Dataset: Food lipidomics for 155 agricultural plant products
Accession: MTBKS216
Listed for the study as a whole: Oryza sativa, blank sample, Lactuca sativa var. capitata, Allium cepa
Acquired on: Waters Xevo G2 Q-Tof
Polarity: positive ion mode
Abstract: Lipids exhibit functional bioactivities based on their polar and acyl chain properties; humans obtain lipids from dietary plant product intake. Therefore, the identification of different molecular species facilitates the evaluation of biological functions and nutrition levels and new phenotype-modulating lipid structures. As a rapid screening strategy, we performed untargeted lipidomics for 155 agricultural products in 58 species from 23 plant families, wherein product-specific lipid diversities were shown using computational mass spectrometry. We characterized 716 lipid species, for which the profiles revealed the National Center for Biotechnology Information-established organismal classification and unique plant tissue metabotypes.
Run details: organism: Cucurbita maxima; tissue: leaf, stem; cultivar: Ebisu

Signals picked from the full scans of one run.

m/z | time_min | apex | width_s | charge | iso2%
947.587 | 4.55 | 3.8e2 | 10 | - | -
968.549 | 4.58 | 7.4e2 | 13 | 1 | -
188.958 | 4.58 | 7.3e2 | 52 | - | -
794.584 | 4.58 | 6.7e2 | 16 | - | -
430.369 | 4.61 | 1.7e3 | 12 | - | -
844.659 | 4.61 | 1.3e3 | 8 | - | -
607.514 | 4.61 | 1.2e3 | 9 | - | -
582.510 | 4.61 | 9.6e2 | 5 | - | -
993.640 | 4.61 | 8.6e2 | 7 | - | -
712.486 | 4.61 | 4.6e2 | 27 | - | -
766.534 | 4.61 | 3.2e2 | 13 | - | -
734.577 | 4.64 | 6.3e2 | 15 | - | -
577.510 | 4.64 | 5.0e2 | 13 | - | -
691.510 | 4.64 | 4.8e2 | 40 | - | -
406.790 | 4.64 | 3.9e2 | 11 | - | -
808.582 | 4.66 | 1.4e3 | 11 | 1 | -
892.509 | 4.66 | 1.0e3 | 7 | - | -
786.399 | 4.66 | 4.5e2 | 9 | - | -
279.159 | 4.66 | 3.4e2 | 9 | - | -
806.571 | 4.68 | 8.4e2 | 13 | - | -
912.563 | 4.68 | 3.3e2 | 11 | - | -
967.552 | 4.70 | 8.7e2 | 11 | - | -
796.599 | 4.70 | 3.8e2 | 15 | - | -
882.662 | 4.70 | 3.1e2 | 9 | - | -
171.152 | 4.73 | 3.7e2 | 30 | - | -
896.678 | 4.77 | 1.1e3 | 9 | - | -
190.956 | 4.80 | 8.9e2 | 13 | - | -
147.936 | 4.80 | 5.7e2 | 14 | - | -
551.429 | 4.80 | 5.6e2 | 21 | - | -
170.127 | 4.80 | 4.7e2 | 13 | - | -
575.510 | 4.80 | 3.9e2 | 24 | - | -
762.600 | 4.84 | 1.7e3 | 20 | 1 | -
570.435 | 4.84 | 1.5e3 | 13 | - | -
783.576 | 4.84 | 1.4e3 | 19 | - | -
149.024 | 4.84 | 7.4e2 | 30 | - | -
617.512 | 4.87 | 1.7e3 | 12 | 1 | -
614.473 | 4.87 | 7.3e2 | 12 | - | -
675.570 | 4.87 | 7.2e2 | 10 | - | -
792.557 | 4.87 | 4.4e2 | 10 | - | -
949.581 | 4.90 | 1.7e3 | 4 | - | -
746.570 | 4.90 | 1.5e3 | 8 | 1 | -
748.589 | 4.90 | 3.6e2 | 20 | - | -
905.551 | 4.92 | 6.6e2 | 9 | - | -
897.679 | 4.94 | 1.1e3 | 7 | - | -
887.539 | 4.94 | 8.2e2 | 25 | - | -
870.658 | 4.94 | 8.1e2 | 8 | - | -
842.679 | 4.94 | 8.1e2 | 6 | - | -
783.556 | 4.94 | 6.6e2 | 16 | - | -
834.602 | 4.94 | 3.1e2 | 12 | - | -
167.037 | 4.96 | 3.7e2 | 21 | - | -
1015.755 | 4.96 | 3.3e2 | 6 | - | -
998.725 | 4.98 | 1.1e3 | 5 | 1 | -
549.487 | 4.98 | 1.1e3 | 8 | - | -
828.643 | 4.98 | 8.9e2 | 10 | - | -
657.580 | 4.98 | 8.8e2 | 6 | - | -
913.543 | 4.98 | 3.1e2 | 11 | - | -
690.495 | 5.00 | 7.9e2 | 10 | - | -
599.439 | 5.00 | 4.8e2 | 10 | - | -
391.282 | 5.01 | 1.2e3 | 35 | - | -
611.468 | 5.01 | 7.1e2 | 7 | - | -
669.617 | 5.01 | 5.6e2 | 6 | - | -
852.622 | 5.01 | 4.6e2 | 7 | - | -
868.643 | 5.01 | 4.3e2 | 7 | - | -
597.469 | 5.01 | 3.7e2 | 14 | - | -
622.535 | 5.03 | 1.1e3 | 5 | - | -
170.129 | 5.03 | 1.1e3 | 24 | - | -
852.658 | 5.03 | 1.1e3 | 5 | - | -
723.515 | 5.03 | 9.8e2 | 5 | - | -
188.958 | 5.03 | 9.2e2 | 18 | - | -
762.583 | 5.03 | 9.2e2 | 7 | - | -
1022.684 | 5.03 | 8.0e2 | 5 | - | -
853.647 | 5.03 | 5.8e2 | 5 | - | -
774.578 | 5.05 | 1.1e3 | 6 | - | -
190.958 | 5.05 | 8.7e2 | 15 | - | -
616.483 | 5.05 | 8.7e2 | 6 | - | -
651.566 | 5.05 | 7.4e2 | 7 | - | -
624.547 | 5.05 | 7.1e2 | 9 | 1 | -
593.470 | 5.05 | 6.2e2 | 10 | - | -
806.537 | 5.05 | 4.0e2 | 7 | - | -
844.598 | 5.07 | 1.1e3 | 11 | - | -
149.931 | 5.07 | 8.0e2 | 24 | - | -
688.490 | 5.07 | 7.3e2 | 9 | - | -
956.570 | 5.07 | 4.6e2 | 4 | - | -
689.484 | 5.07 | 4.0e2 | 10 | - | -
647.507 | 5.07 | 3.2e2 | 6 | - | -
569.428 | 5.09 | 1.1e3 | 16 | - | -
712.481 | 5.09 | 8.5e2 | 6 | - | -
598.428 | 5.09 | 7.0e2 | 8 | - | -
392.286 | 5.09 | 5.2e2 | 4 | - | -
946.704 | 5.10 | 1.0e3 | 6 | 1 | -
802.628 | 5.10 | 9.6e2 | 7 | - | -
391.289 | 5.10 | 9.0e2 | 2 | - | -
803.644 | 5.10 | 4.8e2 | 4 | - | -
601.527 | 5.10 | 4.6e2 | 15 | - | -
826.618 | 5.12 | 1.6e3 | 7 | - | -
896.684 | 5.12 | 1.6e3 | 4 | - | -
584.526 | 5.12 | 1.4e3 | 5 | - | -
856.605 | 5.12 | 1.2e3 | 8 | - | -
761.596 | 5.12 | 9.0e2 | 6 | - | -
917.573 | 5.12 | 5.9e2 | 5 | - | -
